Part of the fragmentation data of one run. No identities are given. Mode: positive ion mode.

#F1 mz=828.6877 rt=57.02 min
{184.0726, 100}
{687.5364, 21}
{185.0759, 20}
{164.0061, 11}
{218.0589, 11}
{186.0778, 8}
{645.4947, 8}
{106.8601, 7}
{807.6301, 7}
{381.9506, 7}
{632.7008, 7}
{665.5590, 7}
{614.9250, 7}
{366.0342, 7}
{354.6902, 7}
{536.2471, 6}
{226.1092, 6}
{319.1614, 6}
{287.2690, 6}
{210.2272, 6}
{521.1132, 6}
{774.5093, 6}
{678.5598, 6}
{476.4120, 6}
{156.1268, 6}
{338.9315, 6}
{739.3757, 5}
{138.9437, 5}

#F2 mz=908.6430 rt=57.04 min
{852.6014, 100}
{702.3224, 33}
{655.7605, 31}
{417.3440, 31}
{836.6514, 27}
{872.9015, 25}
{890.7020, 22}
{654.6302, 19}
{455.0913, 18}
{723.5408, 17}
{629.8126, 15}
{488.5038, 14}
{746.2148, 14}
{847.6913, 14}
{626.7921, 13}
{628.6834, 12}
{611.5917, 12}
{451.5493, 11}
{848.9786, 10}
{397.4731, 10}
{357.2988, 10}
{312.2529, 10}
{582.1992, 9}
{874.8888, 9}
{824.9114, 8}
{649.9604, 8}
{341.0450, 8}
{876.2185, 7}

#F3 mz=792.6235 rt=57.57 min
{184.0728, 100}
{186.0772, 40}
{185.0765, 39}
{187.0806, 9}
{124.9994, 3}
{188.0816, 2}
{651.5293, 1}
{127.0034, 1}

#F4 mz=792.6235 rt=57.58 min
{183.9783, 100}
{651.5513, 77}
{186.0297, 58}
{184.9646, 54}
{187.0604, 17}
{749.5596, 11}
{792.6327, 8}
{507.2904, 4}
{188.0642, 4}
{526.4462, 4}
{607.6176, 3}
{527.7448, 2}
{608.6185, 2}
{612.7032, 2}
{528.5812, 2}
{774.9113, 2}
{566.7061, 2}
{652.6929, 1}
{638.5552, 1}
{506.3316, 1}
{630.6895, 1}
{167.0832, 1}
{614.7814, 1}
{669.6752, 1}

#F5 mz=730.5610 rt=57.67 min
{340.2917, 100}
{339.2884, 64}
{341.2944, 59}
{391.2788, 18}
{390.2743, 10}
{392.2824, 8}
{293.3020, 7}
{292.2989, 6}
{135.1163, 5}
{97.1011, 5}
{121.1009, 5}
{95.0852, 4}
{109.1008, 4}
{294.3067, 3}
{149.1317, 3}
{265.2528, 2}
{122.1047, 2}
{248.2464, 2}
{136.1189, 2}
{111.1172, 2}
{107.0852, 2}
{96.0888, 1}
{266.2538, 1}
{98.1044, 1}
{97.0648, 1}
{145.9520, 1}
{150.1354, 1}
{123.1164, 1}

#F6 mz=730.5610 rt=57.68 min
{391.2662, 100}
{390.2686, 67}
{392.2585, 61}
{712.6653, 29}
{340.2470, 21}
{339.2640, 16}
{341.2767, 13}
{589.5600, 9}
{711.7852, 2}
{393.0266, 1}
{633.4138, 1}
{364.4394, 1}

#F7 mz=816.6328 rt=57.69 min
{184.0110, 100}
{185.0582, 28}
{773.6348, 18}
{675.5299, 16}
{186.0399, 14}
{718.6046, 7}
{674.1171, 4}
{506.5223, 3}
{551.3787, 2}
{654.7662, 2}
{552.4595, 2}
{504.6104, 1}
{578.3215, 1}
{369.3019, 1}
{534.4519, 1}

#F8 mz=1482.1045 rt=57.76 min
{753.6370, 100}
{729.6628, 71}
{754.6329, 65}
{752.7294, 60}
{392.3266, 34}
{728.7134, 31}
{393.3604, 25}
{730.6288, 19}
{1003.1661, 19}
{390.2781, 18}
{1001.9438, 18}
{980.2397, 16}
{391.2692, 14}
{361.1166, 13}
{612.6299, 11}
{362.3300, 11}
{589.6298, 9}
{981.0532, 8}
{978.8545, 8}
{611.8052, 7}
{777.8312, 7}
{588.6064, 6}
{394.2448, 4}
{365.2475, 4}
{734.6499, 4}
{778.6771, 4}
{339.2144, 4}
{762.8658, 4}

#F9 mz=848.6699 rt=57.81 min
{184.0615, 100}
{805.4442, 94}
{789.5125, 87}
{382.3858, 79}
{541.7069, 48}
{831.6383, 26}
{692.6681, 18}

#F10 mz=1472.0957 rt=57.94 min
{579.6478, 100}
{752.6323, 92}
{720.5338, 66}
{392.3154, 35}
{970.7764, 32}
{611.4823, 7}
{778.5336, 4}
{1243.1653, 4}
{664.3718, 3}
{742.3776, 3}
{861.4481, 3}
{1098.6438, 3}
{821.6866, 3}
{753.5249, 2}
{885.7795, 2}
{361.4435, 2}
{866.7850, 2}
{870.2776, 2}
{580.2512, 2}
{448.0971, 2}
{1157.2228, 2}
{929.8889, 2}
{749.3735, 2}
{1111.7413, 1}
{822.5480, 1}
{672.8105, 1}

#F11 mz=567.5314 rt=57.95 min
{511.2970, 100}
{512.3188, 13}
{495.7158, 13}
{549.6125, 12}
{361.0190, 7}
{254.7711, 5}
{479.4639, 4}
{287.3577, 3}
{239.2662, 3}
{273.1874, 3}
{397.3485, 1}

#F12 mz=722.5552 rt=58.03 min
{649.5477, 100}
{579.4662, 96}
{581.7318, 82}
{471.1947, 72}
{270.0798, 21}

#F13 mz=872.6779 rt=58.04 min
{305.3256, 100}
{615.6387, 90}
{533.1484, 70}
{295.1973, 67}
{593.4487, 65}
{854.6860, 63}
{561.4467, 58}
{733.9242, 57}
{564.9995, 46}
{680.5046, 43}
{293.3127, 36}
{608.5982, 33}
{183.9710, 32}
{530.7876, 27}
{731.8014, 26}
{812.3126, 25}
{703.5585, 22}
{730.5691, 21}

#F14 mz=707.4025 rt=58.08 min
{351.3381, 100}
{690.3815, 64}
{322.0247, 37}
{333.3462, 26}
{689.0912, 4}
{565.6019, 4}
{371.0811, 3}
{237.2682, 2}
{184.0790, 2}
{609.6161, 1}
{662.7549, 1}
{368.4432, 1}
{165.2134, 1}
{564.6228, 1}
{277.2910, 1}

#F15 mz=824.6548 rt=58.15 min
{644.6685, 100}
{662.7899, 51}
{646.6290, 14}
{632.7375, 7}
{807.3708, 3}
{264.1856, 3}
{184.0774, 2}
{683.6375, 1}
{767.7964, 1}
{662.1604, 1}
{399.3705, 1}
{768.8350, 1}

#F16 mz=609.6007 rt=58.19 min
{551.5186, 100}
{355.0025, 61}
{591.5405, 60}
{537.5004, 13}
{564.8318, 11}
{268.3307, 11}
{282.2973, 10}
{553.5600, 9}
{536.4301, 8}
{592.3857, 8}
{371.2700, 7}
{296.2807, 7}
{199.1372, 7}
{577.1851, 6}
{573.3987, 6}
{270.1475, 5}
{465.5340, 5}
{325.2240, 5}
{398.2130, 5}
{600.9316, 5}
{305.3192, 5}
{565.9554, 5}
{447.7847, 5}
{395.3079, 4}
{575.3533, 4}
{546.0756, 4}
{342.1953, 4}
{450.4217, 4}

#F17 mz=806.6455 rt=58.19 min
{264.2681, 100}
{262.2527, 46}
{184.0730, 34}
{252.2681, 16}
{626.5861, 12}
{282.2787, 10}
{250.2525, 8}
{628.6022, 6}
{280.2628, 4}
{95.0855, 4}
{266.2838, 3}
{109.1010, 3}
{614.5870, 3}
{121.1010, 3}
{135.1167, 2}
{644.5974, 2}
{123.1166, 2}
{97.1011, 2}
{598.5911, 1}
{93.0696, 1}
{149.1320, 1}
{107.0854, 1}
{247.2411, 1}

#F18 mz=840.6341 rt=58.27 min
{183.9844, 100}
{556.2705, 21}
{655.6655, 11}
{185.0300, 11}
{822.6555, 8}
{813.6356, 4}
{185.9659, 4}
{777.6796, 4}
{654.0302, 3}
{781.2544, 3}
{492.2035, 3}
{554.6016, 3}
{443.3527, 3}
{507.8800, 3}
{535.3583, 2}
{797.6526, 2}
{491.3798, 2}
{764.7802, 2}
{331.2408, 2}
{678.7505, 2}
{574.4509, 2}
{208.8387, 2}
{605.5352, 2}
{742.5013, 1}
{782.6821, 1}
{633.7429, 1}
{553.3535, 1}
{263.1901, 1}

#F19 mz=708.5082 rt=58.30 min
{552.3312, 100}
{608.3934, 76}
{496.2686, 49}
{551.3281, 31}
{495.2651, 25}
{664.4567, 22}
{607.3903, 14}
{440.2069, 2}
{439.2020, 2}
{663.4544, 2}

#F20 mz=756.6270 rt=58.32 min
{615.6035, 100}
{738.6608, 40}
{697.6202, 21}
{391.2878, 19}
{614.5886, 19}
{390.3338, 14}
{392.3211, 11}
{613.6078, 9}
{366.2784, 8}
{365.2729, 7}
{576.5964, 6}
{737.6724, 5}
{364.2692, 4}
{394.3128, 3}
{367.3388, 3}
{573.6187, 2}
{616.2667, 2}
{594.6234, 2}
{388.4726, 2}
{417.2779, 2}
{658.5558, 2}
{389.4038, 2}
{551.6069, 1}
{693.6824, 1}
{444.3596, 1}
{393.4312, 1}
{368.4024, 1}
{710.8569, 1}

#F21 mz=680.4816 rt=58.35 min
{624.4774, 100}
{369.2854, 77}
{662.6482, 75}
{663.5739, 68}
{341.3469, 57}
{165.1551, 35}
{293.1897, 33}
{211.2684, 27}
{295.2988, 26}
{370.4420, 26}
{653.4777, 26}
{169.1178, 25}
{521.8848, 25}
{368.2663, 24}
{517.9049, 19}
{223.1366, 19}
{661.7314, 18}
{201.1868, 17}
{483.7065, 17}
{296.1964, 17}
{592.7410, 17}
{623.4585, 17}
{289.2518, 16}
{644.2120, 16}
{590.6265, 15}
{183.1275, 14}
{206.0204, 14}
{171.2185, 14}

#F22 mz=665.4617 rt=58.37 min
{497.2709, 100}
{496.2680, 74}
{440.2059, 47}
{441.2087, 42}
{553.3337, 15}
{495.2643, 14}
{439.2024, 13}
{384.1432, 12}
{385.1459, 9}
{552.3302, 6}
{383.1399, 5}
{328.0801, 1}
{551.3179, 1}
{327.0759, 1}

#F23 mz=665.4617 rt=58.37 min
{609.4090, 100}
{608.4141, 20}
{553.4990, 10}
{552.4413, 6}
{610.5700, 2}
{607.4132, 1}
{551.3398, 1}

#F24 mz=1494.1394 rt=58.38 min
{606.5994, 100}
{605.6358, 73}
{747.6057, 62}
{746.6152, 45}
{607.5775, 43}
{748.5934, 32}
{608.4651, 2}
{1353.2859, 1}

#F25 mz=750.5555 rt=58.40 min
{609.6655, 100}
{608.6976, 72}
{607.5947, 43}
{707.5435, 28}
{663.4928, 11}
{390.2738, 11}
{732.4814, 9}
{708.5887, 8}
{361.2489, 8}
{364.3842, 5}
{605.6526, 5}
{706.4711, 5}
{606.6978, 5}
{715.5021, 4}
{412.3195, 4}
{467.4411, 3}
{669.3652, 3}
{392.3102, 3}
{635.4412, 3}
{580.8198, 2}
{483.2491, 2}
{414.4101, 2}
{184.1189, 2}
{185.1195, 2}
{466.2465, 2}
{266.2383, 2}
{485.2489, 1}
{358.4188, 1}

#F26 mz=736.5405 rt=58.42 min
{264.1420, 100}
{663.6294, 74}
{558.7300, 57}
{184.1469, 55}
{673.3789, 46}
{648.3445, 42}
{462.7696, 41}
{402.2702, 34}
{716.2692, 29}
{449.5171, 27}
{505.4659, 25}
{719.5480, 23}
{496.5399, 20}
{452.9537, 17}
{185.1737, 9}

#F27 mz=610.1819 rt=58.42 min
{356.0692, 100}
{355.0690, 70}
{221.0837, 31}
{285.0088, 30}
{149.0444, 23}
{286.0089, 21}
{299.0608, 19}
{222.0839, 15}
{239.0942, 14}
{300.0614, 14}
{281.0503, 14}
{401.9836, 12}
{416.0357, 11}
{282.0506, 10}
{240.0947, 7}
{400.9836, 7}
{419.9946, 7}
{167.0549, 5}
{415.0348, 5}
{150.0432, 5}
{345.9760, 4}
{344.9755, 4}
{418.9940, 4}
{225.0424, 3}
{490.0551, 3}
{266.9983, 3}
{374.0791, 2}
{267.9982, 2}

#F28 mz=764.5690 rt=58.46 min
{264.2681, 100}
{184.0730, 28}
{252.2680, 11}
{102.1276, 10}
{282.2787, 10}
{185.0766, 6}
{586.5905, 4}
{602.5844, 3}
{186.0775, 3}
{584.5745, 2}
{100.1119, 1}
{572.5737, 1}
{266.2836, 1}

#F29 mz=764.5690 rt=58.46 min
{584.5921, 100}
{264.2331, 43}
{602.6042, 33}
{586.6239, 10}
{183.9776, 9}
{572.6289, 5}
{623.4906, 4}
{185.0676, 3}
{338.3734, 2}
{282.3046, 2}
{444.4013, 1}
{585.5785, 1}
{186.0686, 1}

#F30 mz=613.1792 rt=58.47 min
{358.0670, 100}
{357.0668, 94}
{356.0698, 83}
{355.0695, 43}
{149.0446, 32}
{221.0840, 31}
{287.0060, 29}
{286.0090, 26}
{285.0090, 25}
{222.0843, 22}
{223.0804, 19}
{300.0614, 18}
{301.0585, 18}
{239.0944, 16}
{288.0061, 15}
{299.0610, 14}
{283.0476, 14}
{418.0347, 14}
{403.9824, 13}
{282.0508, 13}
{402.9819, 13}
{281.0507, 12}
{151.0413, 11}
{302.0590, 10}
{240.0950, 10}
{241.0909, 9}
{421.9914, 9}
{150.0436, 9}

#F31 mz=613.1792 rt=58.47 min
{358.0588, 100}
{357.0460, 86}
{356.0645, 75}
{595.7846, 38}
{355.0690, 35}
{594.6344, 17}
{580.1312, 15}
{374.0768, 6}
{221.0404, 5}
{222.0548, 5}
{283.0157, 5}
{372.2041, 4}
{373.0494, 4}
{281.9986, 4}
{281.0366, 4}
{284.0479, 3}
{223.0478, 3}
{418.0594, 2}
{269.0138, 2}
{371.0201, 2}
{266.9554, 2}
{224.1015, 1}
{268.0506, 1}
{492.0575, 1}
{579.1638, 1}
{417.0851, 1}

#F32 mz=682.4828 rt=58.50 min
{664.2611, 100}
{397.3626, 82}
{663.3750, 64}
{538.6225, 45}
{240.3047, 44}
{287.2708, 42}
{556.6357, 36}
{185.1698, 35}
{186.1644, 28}
{355.2759, 23}
{399.2985, 22}
{388.2925, 21}
{199.2354, 21}
{587.2771, 19}
{341.2741, 18}

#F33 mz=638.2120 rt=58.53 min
{283.2264, 100}
{578.4567, 68}
{545.2948, 45}
{211.2633, 36}
{594.1548, 32}
{169.2023, 32}
{438.5325, 27}
{549.6901, 26}
{253.1044, 20}
{209.8468, 20}
{149.1383, 16}
{322.2469, 15}
{437.2183, 14}
{306.2874, 12}

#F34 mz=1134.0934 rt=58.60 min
{606.8220, 100}
{930.8350, 66}
{605.6864, 44}
{604.7226, 38}
{865.6057, 28}
{264.2682, 23}
{1116.0891, 21}
{928.8882, 16}
{588.6227, 14}
{1116.8746, 14}
{480.2196, 12}
{587.5288, 12}
{467.2733, 12}
{1036.3212, 12}
{531.6987, 11}
{282.2071, 11}
{795.9047, 10}
{405.4808, 10}
{447.3008, 10}
{767.9642, 9}
{330.0271, 9}
{367.8496, 9}
{483.3912, 8}
{586.6395, 8}
{929.8673, 7}
{418.4594, 7}
{547.2168, 7}
{265.3139, 6}

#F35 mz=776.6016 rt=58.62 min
{392.2780, 100}
{385.2656, 48}
{184.1026, 44}
{733.6215, 28}
{635.6428, 8}
{758.8287, 7}
{663.6759, 6}
{538.2303, 5}
{364.3857, 4}
{384.1891, 4}
{211.0829, 3}
{618.2439, 3}
{414.2516, 3}
{506.2776, 2}
{165.8462, 2}

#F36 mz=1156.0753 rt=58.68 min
{589.6489, 100}
{590.7518, 62}
{588.5418, 54}
{1138.0299, 24}
{429.4706, 15}
{971.6736, 14}
{994.8536, 14}
{1139.2528, 13}
{1095.9948, 12}
{488.2614, 11}
{557.7828, 11}
{771.4176, 10}
{857.9098, 10}
{528.3635, 10}
{1083.8127, 8}
{785.3408, 8}
{521.2729, 8}
{327.1863, 7}
{675.7098, 7}
{947.6510, 7}
{570.2482, 7}
{1097.0510, 6}
{505.2588, 6}
{851.0394, 6}
{839.8815, 6}
{552.3361, 6}
{834.1320, 6}
{503.2808, 6}

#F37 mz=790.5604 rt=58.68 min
{184.0727, 100}
{185.0763, 22}
{264.2677, 21}
{186.0770, 8}
{262.2518, 8}
{385.2726, 5}
{252.2678, 2}
{124.9991, 2}
{605.5427, 2}
{649.5087, 2}
{282.2775, 1}
{308.3289, 1}

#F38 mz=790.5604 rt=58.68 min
{184.0115, 100}
{406.3166, 89}
{610.6122, 87}
{605.5850, 59}
{628.7455, 36}
{185.0645, 30}
{385.2999, 28}
{747.6454, 26}
{612.7250, 17}
{649.7164, 16}
{772.8000, 15}
{262.3202, 15}
{186.0971, 10}
{508.8065, 4}
{667.7274, 4}
{506.4452, 3}
{525.7570, 3}
{593.7832, 3}
{598.7084, 3}
{609.6713, 3}
{526.4366, 3}
{387.2852, 2}
{365.8868, 2}
{692.5386, 2}
{308.6676, 2}
{627.6407, 2}
{565.7870, 2}
{635.6008, 2}

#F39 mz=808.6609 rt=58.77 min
{184.0728, 100}
{185.0763, 15}
{186.0773, 12}
{264.2679, 8}
{124.9998, 2}
{597.6105, 1}
{510.6702, 1}
{207.0677, 1}
{792.4673, 1}
{98.9846, 1}
{282.3262, 1}
{688.6284, 1}
{358.8170, 1}
{115.0010, 1}
{289.0644, 1}
{451.3948, 1}
{498.6754, 1}

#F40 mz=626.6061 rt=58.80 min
{626.5988, 100}
{581.5529, 82}
{563.5879, 51}
{262.2622, 18}
{521.6361, 6}
{582.5656, 6}
{340.3714, 5}
{339.2795, 4}
{509.5703, 4}
{395.6599, 4}
{608.7377, 4}
{552.6870, 3}
{269.2323, 3}
{295.2712, 3}
{370.3997, 2}
{590.6614, 2}
{598.7232, 2}
{534.5936, 2}
{569.4986, 2}
{283.3437, 2}
{311.3252, 2}
{489.5885, 2}
{313.2812, 2}
{539.5612, 2}
{533.6371, 2}
{584.5398, 2}
{591.4603, 2}
{287.2846, 2}

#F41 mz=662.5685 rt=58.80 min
{607.4845, 100}
{551.4194, 21}
{617.5147, 16}
{509.7001, 10}
{533.7607, 10}
{645.4278, 9}
{424.4404, 9}
{451.3106, 8}
{396.2463, 8}
{578.1094, 7}
{308.1526, 6}
{265.0569, 3}

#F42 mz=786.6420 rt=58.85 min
{294.3077, 100}
{296.2911, 13}
{743.7792, 10}
{184.1013, 9}
{727.4631, 7}
{603.7037, 5}
{589.6409, 5}
{768.6659, 4}
{688.5525, 3}
{295.2252, 3}
{503.2388, 3}
{392.3798, 3}
{663.6678, 3}
{448.2402, 2}
{610.5526, 2}
{730.5704, 2}
{309.2623, 2}
{769.9830, 2}
{662.5901, 2}
{429.2243, 2}
{248.1487, 1}
{686.7617, 1}
{504.4694, 1}
{624.4736, 1}
{465.5602, 1}
{215.1555, 1}
{338.8931, 1}
{474.4474, 1}

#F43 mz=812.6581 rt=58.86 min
{715.6718, 100}
{771.7053, 87}
{754.7281, 60}
{208.1327, 59}
{780.1941, 47}
{727.0221, 44}
{184.0838, 43}
{673.8844, 25}
{795.7593, 23}
{628.7593, 18}
{605.7191, 17}
{646.5543, 17}
{651.4755, 16}
{606.9120, 16}
{755.9757, 16}
{322.0219, 16}
{716.7590, 15}
{538.6740, 13}
{796.5779, 11}
{464.0024, 10}
{724.9308, 7}
{691.5223, 6}
{503.3278, 6}
{396.2299, 6}
{753.8126, 5}
{669.4122, 3}

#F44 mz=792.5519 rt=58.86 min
{612.5984, 100}
{611.6815, 37}
{630.6897, 34}
{651.6587, 25}
{264.2401, 19}
{610.6110, 14}
{614.7522, 13}
{265.2703, 12}
{629.5905, 11}
{263.2018, 11}
{262.2446, 9}
{600.7579, 6}
{749.5757, 6}
{266.2908, 4}
{184.0159, 4}
{613.4381, 3}
{628.6588, 2}
{267.2801, 2}
{599.7407, 2}
{650.5011, 2}
{694.7870, 1}
{607.6043, 1}
{762.6296, 1}
{662.0590, 1}
{652.3197, 1}
{282.2826, 1}
{366.3872, 1}
{774.7388, 1}

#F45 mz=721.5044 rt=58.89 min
{184.0726, 100}
{580.5361, 49}
{185.0768, 7}
{95.0854, 5}
{109.1006, 3}
{606.5217, 3}
{239.2368, 3}
{576.4332, 2}
{243.8092, 2}
{413.2102, 2}
{125.1281, 2}
{408.4801, 2}
{115.1492, 2}
{155.0740, 2}
{214.9396, 2}
{382.3803, 2}
{384.1953, 2}
{310.2695, 2}

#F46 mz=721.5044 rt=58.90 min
{580.4956, 100}
{703.8387, 12}
{184.0645, 10}
{581.5547, 5}
{561.4968, 5}
{456.4314, 4}
{548.4180, 4}
{544.5018, 4}
{577.4918, 3}
{477.4786, 3}
{313.1758, 3}
{450.4285, 3}
{575.4677, 3}
{535.4187, 2}
{578.3644, 2}
{560.5484, 2}
{442.2108, 2}
{623.7371, 2}
{292.9024, 2}
{678.6050, 2}
{500.1584, 2}
{704.5834, 2}
{665.8486, 2}
{386.1899, 2}
{366.3773, 2}
{677.6805, 2}
{482.4860, 2}
{607.6044, 2}

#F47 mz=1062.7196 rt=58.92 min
{641.7440, 100}
{1044.8171, 91}
{1030.9309, 73}
{498.3843, 68}
{448.3363, 50}
{428.2126, 42}
{486.4157, 39}
{1016.8606, 37}
{424.1621, 37}
{931.6240, 35}
{1041.7391, 31}
{436.2633, 29}
{1045.7217, 28}
{368.2632, 26}
{1018.8918, 26}
{678.6069, 26}
{435.3435, 25}
{817.7858, 25}
{500.2251, 24}
{785.1572, 23}
{637.6156, 23}
{688.4514, 23}
{582.3559, 23}
{965.0684, 22}
{788.6239, 22}
{434.2822, 22}
{412.3213, 22}
{625.6846, 22}

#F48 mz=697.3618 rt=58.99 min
{323.2834, 100}
{680.2953, 87}
{339.9859, 32}
{305.2889, 19}
{679.0538, 6}
{311.2566, 4}
{323.9016, 4}
{599.5612, 2}
{209.2091, 2}
{312.2636, 1}
{321.8362, 1}
{677.8237, 1}

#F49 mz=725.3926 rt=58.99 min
{627.6393, 100}
{707.6357, 49}
{708.5267, 31}
{682.6096, 31}
{563.4872, 30}
{365.3966, 28}
{483.4457, 26}
{601.6322, 22}
{269.2885, 17}
{666.5952, 17}
{391.3300, 16}
{278.1738, 16}
{605.6923, 14}
{606.8998, 13}
{602.8525, 12}
{405.2721, 12}
{452.4850, 11}
{312.1979, 11}
{628.6277, 10}
{680.5768, 10}
{255.2329, 10}
{659.2563, 10}
{595.4102, 9}
{420.3726, 8}
{624.3231, 8}
{521.5515, 8}
{293.2106, 8}
{552.6282, 8}

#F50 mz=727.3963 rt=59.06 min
{629.6599, 100}
{628.4960, 44}
{684.6095, 25}
{709.8014, 24}
{683.8221, 19}
{682.4825, 18}
{528.4849, 14}
{603.5967, 13}
{607.6885, 9}
{602.5923, 9}
{185.1992, 9}

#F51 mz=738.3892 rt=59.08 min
{695.6055, 100}
{591.7132, 26}
{183.9620, 22}
{719.6736, 15}
{592.6516, 14}
{614.5760, 13}
{575.5803, 12}
{558.7045, 12}
{185.0605, 12}
{613.5974, 11}
{295.3544, 11}
{640.6227, 10}
{639.5968, 10}
{720.4434, 10}
{400.2780, 9}
{294.2809, 9}
{617.7301, 8}
{264.1799, 7}
{721.6053, 6}
{597.6312, 6}
{692.6940, 6}
{186.0252, 6}
{591.0914, 6}
{468.2159, 5}
{437.3987, 5}
{409.4182, 4}
{709.5497, 3}
{618.6780, 3}

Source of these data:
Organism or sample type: Mus musculus
Mass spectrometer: LTQ Orbitrap Velos
Preparation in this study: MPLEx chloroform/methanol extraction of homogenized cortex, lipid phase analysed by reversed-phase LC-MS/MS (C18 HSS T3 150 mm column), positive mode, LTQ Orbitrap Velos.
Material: brain cortex
Time: 6 days
Extract: MPLEx chloroform/methanol, lipid phase
Strain: C57BL/6J
Method: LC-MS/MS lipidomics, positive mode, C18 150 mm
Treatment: wild-type West Nile virus
Study: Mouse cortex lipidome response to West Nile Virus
